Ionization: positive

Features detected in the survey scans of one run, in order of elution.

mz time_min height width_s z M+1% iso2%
722.711 16.88 2.8e1 4 - - -
659.591 16.89 5.0e1 5 - - -
629.550 16.89 4.6e1 8 - - -
443.320 16.89 3.3e1 4 - - -
129.983 16.89 3.2e1 25 - - -
585.490 16.89 3.0e1 4 - - -
717.685 16.89 2.7e1 5 - - -
355.266 16.89 2.5e1 12 - - -
341.259 16.89 2.0e1 9 - - -
743.696 16.89 1.9e1 4 - - -
605.563 16.90 6.8e1 2 - - -
577.533 16.90 5.6e1 11 - - -
526.519 16.90 5.3e1 4 1 51 -
637.621 16.90 5.0e1 4 - - -
702.659 16.90 4.0e1 3 - - -
559.477 16.90 3.0e1 3 - - -
111.016 16.90 1.0e1 4 - - -
593.563 16.90 6.5e1 7 - - -
553.526 16.90 5.8e1 6 - - -
574.520 16.90 5.8e1 10 - - -
115.084 16.90 5.4e1 17 - - -
684.613 16.90 4.8e1 8 - - -
656.592 16.90 4.6e1 3 - - -
146.977 16.90 3.0e1 5 - - -
454.429 16.90 1.3e1 6 - - -
581.564 16.91 6.7e1 7 - - -
617.557 16.91 6.5e1 5 - - -
495.452 16.91 2.1e1 4 - - -
476.404 16.91 1.3e1 5 - - -
591.546 16.92 6.5e1 16 - - -
661.630 16.92 4.9e1 4 - - -
539.520 16.92 4.5e1 4 - - -
498.888 16.92 4.2e1 4 - - -
641.556 16.92 3.7e1 6 - - -
708.524 16.92 2.7e1 5 - - -
556.470 16.92 2.7e1 3 - - -
401.921 16.92 2.6e1 4 - - -
519.446 16.92 2.5e1 6 - - -
399.302 16.92 2.4e1 4 - - -
740.666 16.92 2.4e1 4 - - -
397.309 16.92 2.2e1 3 - - -
561.493 16.93 4.2e1 3 - - -
553.538 16.93 4.1e1 4 - - -
651.634 16.93 3.7e1 5 - - -
712.645 16.93 3.4e1 10 - - -
533.474 16.93 2.7e1 3 - - -
728.657 16.93 2.5e1 3 - - -
528.528 16.93 2.5e1 6 - - -
283.220 16.93 1.4e1 7 - - -
647.604 16.94 5.1e1 7 - - -
640.548 16.94 3.2e1 3 - - -
530.444 16.94 2.7e1 5 - - -
724.646 16.94 2.2e1 4 - - -
631.571 16.95 6.3e1 10 - - -
597.587 16.95 5.5e1 8 - - -
657.583 16.95 4.5e1 3 - - -
583.574 16.95 4.4e1 5 - - -
742.697 16.95 2.7e1 5 - - -
480.441 16.95 2.5e1 21 - - -
495.461 16.95 1.5e1 7 - - -
692.677 16.96 5.7e1 5 - - -
702.659 16.96 4.5e1 3 - - -
443.327 16.96 2.7e1 5 - - -
504.431 16.96 2.5e1 3 - - -
738.689 16.96 2.5e1 4 - - -
527.530 16.96 2.2e1 5 - - -
623.617 16.96 6.0e1 8 - - -
718.683 16.96 4.7e1 12 - - -
659.601 16.96 4.5e1 5 - - -
508.473 16.96 4.3e1 8 - - -
525.506 16.96 3.1e1 4 - - -
492.443 16.96 2.5e1 4 - - -
470.460 16.96 2.2e1 10 - - -
776.769 16.96 1.7e1 8 - - -
472.480 16.96 1.3e1 4 - - -
704.671 16.97 4.9e1 4 - - -
521.472 16.97 2.9e1 6 - - -
326.871 16.97 1.6e1 3 - - -
486.474 16.97 1.5e1 2 - - -
787.820 16.97 1.2e1 3 - - -
579.546 16.98 6.8e1 10 - - -
645.579 16.98 5.9e1 7 - - -
665.656 16.98 4.7e1 6 - - -
599.499 16.98 3.1e1 4 - - -
544.475 16.98 2.7e1 5 - - -
531.450 16.98 1.9e1 5 - - -
565.533 16.99 5.8e1 8 - - -
572.498 16.99 4.7e1 6 - - -
577.525 16.99 4.5e1 5 - - -
687.631 16.99 2.8e1 5 - - -
559.484 17.00 3.2e1 6 - - -
613.541 17.01 3.9e1 5 - - -
532.469 17.01 3.5e1 5 - - -
571.476 17.01 2.6e1 5 - - -
575.399 17.01 2.2e1 4 - - -
284.175 17.01 6.3e1 4 - - -
685.413 17.02 5.9e1 6 1 43 -
341.532 17.02 3.0e1 4 - - -
211.159 17.02 2.1e1 4 - - -
698.647 17.03 6.7e1 13 - - -
226.181 17.03 4.9e1 4 - - -
229.195 17.03 2.5e1 4 - - -
265.951 17.04 6.9e1 4 - - -
115.083 17.04 6.3e1 23 - - -
707.699 17.04 2.5e1 4 - - -
567.542 17.05 6.6e1 4 - - -
569.554 17.05 4.2e1 5 - - -
711.638 17.05 2.8e1 4 - - -
478.417 17.05 2.4e1 4 - - -
468.439 17.05 2.4e1 2 - - -
645.588 17.06 5.2e1 4 - - -
542.547 17.06 3.5e1 3 - - -
557.557 17.06 2.5e1 9 - - -
692.691 17.06 5.8e1 4 - - -
643.579 17.06 5.5e1 10 - - -
561.493 17.06 4.1e1 6 - - -
544.466 17.06 3.9e1 7 - - -
877.808 17.06 2.2e1 5 - - -
570.567 17.07 6.1e1 4 - - -
575.512 17.07 5.1e1 13 - - -
728.679 17.07 4.4e1 3 - - -
693.683 17.07 3.9e1 4 - - -
671.600 17.07 3.8e1 4 - - -
766.699 17.07 3.2e1 4 - - -
521.466 17.07 3.1e1 6 - - -
399.291 17.07 3.1e1 3 - - -
401.927 17.07 2.8e1 4 - - -
537.899 17.07 2.4e1 5 - - -
718.693 17.08 5.8e1 7 - - -
587.508 17.08 5.4e1 16 - - -
572.503 17.08 4.9e1 4 - - -
770.820 17.08 4.6e1 4 - - -
487.358 17.08 3.9e1 8 - - -
683.609 17.08 3.7e1 6 - - -
494.463 17.08 3.2e1 5 - - -
511.475 17.08 2.9e1 5 - - -
480.431 17.08 2.9e1 6 - - -
484.472 17.08 2.8e1 8 - - -
906.819 17.08 1.7e1 4 - - -
499.386 17.08 1.3e1 5 - - -
498.891 17.09 5.8e1 15 - - -
553.533 17.09 5.4e1 7 - - -
691.668 17.09 4.0e1 6 - - -
146.979 17.09 3.8e1 7 - - -
685.626 17.09 3.1e1 5 - - -
838.806 17.09 3.0e1 9 - - -
500.507 17.09 2.7e1 12 - - -
635.592 17.10 6.9e1 4 - - -
534.485 17.10 6.7e1 10 - - -
639.635 17.10 5.2e1 4 - - -
496.474 17.10 4.5e1 7 - - -
710.647 17.10 4.4e1 3 - - -
525.494 17.10 4.1e1 8 - - -
492.432 17.10 3.1e1 6 - - -
456.446 17.10 1.6e1 4 - - -
551.516 17.11 6.0e1 11 - - -
682.616 17.11 5.8e1 7 - - -
531.414 17.11 4.9e1 5 - - -
598.593 17.11 4.8e1 6 - - -
597.600 17.11 4.5e1 9 - - -
714.654 17.11 3.9e1 9 - - -
715.657 17.11 3.7e1 3 - - -
466.414 17.11 2.8e1 4 - - -
397.311 17.11 2.1e1 3 - - -
516.434 17.11 2.1e1 4 - - -
670.605 17.12 6.7e1 7 - - -
586.519 17.12 6.4e1 14 - - -
597.587 17.12 5.5e1 13 - - -
556.566 17.12 4.7e1 15 - - -
506.455 17.12 3.8e1 5 - - -
469.920 17.12 3.5e1 5 - - -
454.418 17.12 2.3e1 5 - - -
490.423 17.12 2.0e1 5 - - -
313.235 17.12 1.8e1 3 - - -
598.816 17.12 1.4e1 5 - - -
684.625 17.12 5.5e1 6 - - -
508.472 17.12 5.5e1 15 - - -
671.608 17.12 5.1e1 8 - - -
555.551 17.12 4.6e1 6 - - -
732.719 17.12 4.5e1 8 - - -
742.689 17.12 4.2e1 8 - - -
414.259 17.12 2.6e1 6 - - -
887.752 17.12 1.4e1 5 - - -
700.641 17.13 6.6e1 3 - - -
512.507 17.13 5.0e1 3 - - -
537.511 17.13 4.9e1 4 - - -
539.520 17.13 4.7e1 8 - - -
655.565 17.13 4.2e1 5 - - -
673.615 17.14 6.4e1 10 - - -
734.766 17.14 4.6e1 4 - - -
518.452 17.14 4.3e1 4 - - -
625.633 17.14 4.2e1 6 - - -
640.655 17.14 3.9e1 5 - - -
870.750 17.14 3.3e1 4 - - -
570.453 17.14 3.3e1 4 - - -
743.675 17.14 2.3e1 4 - - -
515.358 17.14 2.3e1 5 - - -
585.615 17.14 1.9e1 4 - - -
661.621 17.15 6.7e1 15 - - -
704.670 17.15 5.9e1 4 - - -
549.498 17.15 5.8e1 9 - - -
546.482 17.15 5.2e1 17 - - -
731.674 17.15 3.9e1 3 - - -
368.383 17.15 3.6e1 6 - - -
627.534 17.15 3.6e1 4 - - -
468.444 17.15 2.4e1 6 - - -
752.698 17.15 2.1e1 5 - - -
143.065 17.15 2.0e1 5 - - -
147.926 17.15 1.0e1 4 - - -
532.453 17.16 5.4e1 4 - - -
655.573 17.16 4.2e1 6 - - -
368.368 17.16 3.6e1 5 - - -
129.984 17.16 3.2e1 11 - - -
575.406 17.16 3.1e1 4 - - -
326.873 17.16 2.4e1 6 - - -
517.411 17.16 2.2e1 6 - - -
391.269 17.16 1.7e1 7 - - -
563.519 17.17 6.6e1 20 - - -
566.874 17.17 6.6e1 23 - - -
643.566 17.17 6.5e1 5 - - -
667.633 17.17 6.3e1 8 - - -
651.645 17.17 5.9e1 10 - - -
494.448 17.17 4.1e1 8 - - -
613.523 17.17 4.0e1 4 - - -
533.467 17.17 3.8e1 7 - - -
597.480 17.17 2.8e1 18 - - -
507.451 17.17 2.7e1 5 - - -
401.279 17.17 1.5e1 4 - - -
567.538 17.17 6.6e1 3 - - -
615.546 17.17 6.3e1 5 - - -
716.679 17.17 5.2e1 4 - - -
572.495 17.17 5.0e1 5 - - -
680.691 17.17 4.6e1 4 - - -
708.700 17.17 4.6e1 5 - - -
679.661 17.17 4.4e1 4 - - -
509.464 17.17 3.0e1 10 - - -
341.250 17.17 2.6e1 7 - - -
938.732 17.17 2.0e1 10 - - -
659.600 17.18 6.0e1 10 - - -
730.678 17.18 4.4e1 5 - - -
547.485 17.18 3.9e1 5 - - -
556.461 17.18 2.3e1 3 - - -
107.966 17.18 2.3e1 5 - - -
601.524 17.19 5.9e1 33 - - -
561.484 17.19 5.4e1 8 - - -
406.317 17.19 5.1e1 4 - - -
730.695 17.19 4.2e1 5 - - -
736.707 17.19 3.6e1 2 - - -
492.437 17.19 3.5e1 8 - - -
464.413 17.19 2.0e1 2 - - -
707.707 17.20 2.9e1 3 - - -
673.870 17.20 2.8e1 7 - - -
513.505 17.20 2.6e1 3 - - -
357.258 17.20 2.1e1 5 - - -
615.537 17.21 6.3e1 13 - - -
675.626 17.21 5.2e1 4 - - -
587.504 17.21 5.0e1 6 - - -
557.464 17.21 3.4e1 3 - - -
526.408 17.21 2.6e1 4 - - -
583.866 17.21 2.4e1 4 - - -
586.515 17.22 6.4e1 4 - - -
673.622 17.22 6.2e1 9 - - -
685.626 17.22 4.2e1 6 - - -
802.759 17.22 4.0e1 9 - - -
727.658 17.22 2.4e1 2 - - -
551.519 17.23 6.5e1 7 - - -
706.690 17.23 6.4e1 10 - - -
535.484 17.23 5.1e1 12 - - -
559.480 17.23 3.9e1 5 - - -
726.667 17.23 3.7e1 16 - - -
544.464 17.23 3.6e1 5 - - -
480.438 17.23 3.1e1 9 - - -
103.956 17.23 2.9e1 9 - - -
530.439 17.23 2.5e1 5 - - -
787.814 17.23 2.4e1 6 - - -
659.611 17.23 5.7e1 3 - - -
689.656 17.23 4.9e1 3 - - -
537.894 17.23 3.0e1 10 - - -
870.737 17.23 2.7e1 5 - - -
575.501 17.24 6.4e1 7 - - -
533.460 17.24 5.6e1 5 - - -
669.599 17.24 5.0e1 4 - - -
699.626 17.24 4.2e1 10 - - -
733.704 17.24 2.6e1 3 - - -
443.326 17.25 5.9e1 5 - - -
520.465 17.25 5.9e1 8 - - -
496.463 17.25 5.3e1 6 - - -
506.459 17.25 4.4e1 8 - - -
457.338 17.25 1.4e1 4 - - -
701.392 17.26 5.7e1 7 - - -
702.846 17.26 5.5e1 9 - - -
694.708 17.26 4.4e1 4 - - -
514.509 17.26 3.0e1 5 - - -
707.481 17.26 2.3e1 4 - - -
357.254 17.26 1.3e1 3 - - -
734.753 17.27 5.4e1 4 - - -
487.350 17.27 5.1e1 12 - - -
555.549 17.27 3.6e1 5 - - -
129.984 17.27 3.2e1 7 - - -
575.382 17.27 3.1e1 7 - - -
717.689 17.27 3.0e1 4 - - -
530.818 17.27 2.8e1 11 - - -
447.885 17.27 2.3e1 3 - - -
651.848 17.27 2.0e1 6 - - -
1045.739 17.27 1.2e1 5 - - -
617.561 17.28 6.6e1 6 - - -
731.477 17.28 4.4e1 5 - - -
443.320 17.28 4.3e1 19 - - -
740.666 17.28 3.6e1 6 - - -
703.537 17.28 1.5e1 3 - - -
777.515 17.28 4.6e1 5 - - -
736.523 17.29 6.8e1 2 - - -
634.862 17.29 5.6e1 14 - - -
537.504 17.29 4.8e1 8 - - -
547.476 17.29 4.4e1 6 - - -
1084.745 17.29 3.5e1 6 - - -
1083.755 17.29 3.4e1 5 - - -
497.474 17.29 2.4e1 9 - - -
743.707 17.29 2.2e1 5 - - -
784.723 17.29 2.2e1 4 - - -
780.712 17.29 1.6e1 4 - - -
680.462 17.30 6.7e1 4 - - -
696.479 17.30 6.1e1 6 - - -
399.311 17.30 5.7e1 6 - - -
770.832 17.30 5.7e1 5 - - -
584.595 17.30 4.4e1 5 - - -
525.509 17.30 4.1e1 5 - - -
746.727 17.30 3.4e1 6 - - -
721.518 17.30 3.3e1 5 - - -
401.930 17.30 2.7e1 3 - - -
486.497 17.30 2.7e1 9 - - -
423.333 17.30 2.0e1 6 - - -
698.636 17.31 5.1e1 4 - - -
469.909 17.31 4.1e1 7 - - -
406.324 17.31 3.8e1 5 - - -
529.420 17.31 2.8e1 4 - - -
877.814 17.31 2.6e1 5 - - -
566.872 17.32 6.6e1 3 - - -
615.538 17.33 4.8e1 7 - - -
494.452 17.33 4.6e1 9 - - -
802.771 17.33 4.6e1 3 - - -
668.579 17.33 3.7e1 4 - - -
243.938 17.33 2.2e1 11 - - -
659.603 17.34 6.7e1 9 - - -
553.532 17.34 6.0e1 11 - - -
702.834 17.34 5.5e1 7 - - -
683.593 17.34 3.9e1 5 - - -
537.903 17.34 3.0e1 5 - - -
738.686 17.34 3.0e1 4 - - -
495.449 17.34 2.6e1 3 - - -
456.433 17.34 1.8e1 6 - - -
294.937 17.34 1.3e1 4 - - -
498.490 17.34 4.2e1 11 - - -
573.496 17.34 3.7e1 4 - - -
698.204 17.34 2.9e1 4 - - -
355.269 17.34 2.7e1 7 - - -
1006.736 17.34 2.5e1 9 - - -
877.831 17.34 1.9e1 4 - - -
479.419 17.34 1.4e1 6 - - -
498.889 17.35 6.0e1 11 - - -
643.577 17.35 5.9e1 15 - - -
653.641 17.35 4.6e1 6 - - -
511.486 17.35 3.3e1 9 - - -
533.444 17.35 3.0e1 4 - - -
752.683 17.35 2.6e1 5 - - -
516.432 17.35 2.4e1 5 - - -
407.314 17.35 2.2e1 5 - - -
692.686 17.36 6.5e1 4 - - -
413.263 17.36 5.6e1 22 - - -
639.640 17.36 4.0e1 4 - - -
452.399 17.36 2.3e1 7 - - -
500.505 17.36 2.1e1 5 - - -
945.805 17.36 1.8e1 7 - - -
702.852 17.37 6.8e1 6 - - -
572.504 17.37 5.9e1 13 - - -
561.495 17.37 5.1e1 16 - - -
520.475 17.37 5.0e1 5 - - -
518.453 17.37 3.6e1 9 - - -
571.457 17.37 3.0e1 3 - - -
685.197 17.37 2.7e1 5 - - -
1142.674 17.37 1.7e1 3 - - -
645.592 17.38 6.2e1 5 - - -
657.583 17.38 5.7e1 4 - - -
547.489 17.38 4.4e1 7 - - -
469.916 17.38 4.2e1 5 - - -
724.658 17.38 3.5e1 6 - - -
684.199 17.38 3.4e1 3 - - -
509.473 17.38 3.3e1 5 - - -
544.462 17.38 3.2e1 9 - - -
510.486 17.39 6.7e1 13 - - -
702.838 17.39 6.2e1 10 - - -
729.657 17.39 3.6e1 6 - - -
542.539 17.39 3.4e1 5 - - -
504.437 17.39 3.1e1 5 - - -
129.987 17.39 2.7e1 4 - - -
799.658 17.39 2.4e1 5 - - -
542.435 17.39 2.1e1 6 - - -
472.467 17.39 1.2e1 4 - - -
704.672 17.39 6.5e1 5 - - -
677.637 17.39 6.3e1 4 - - -
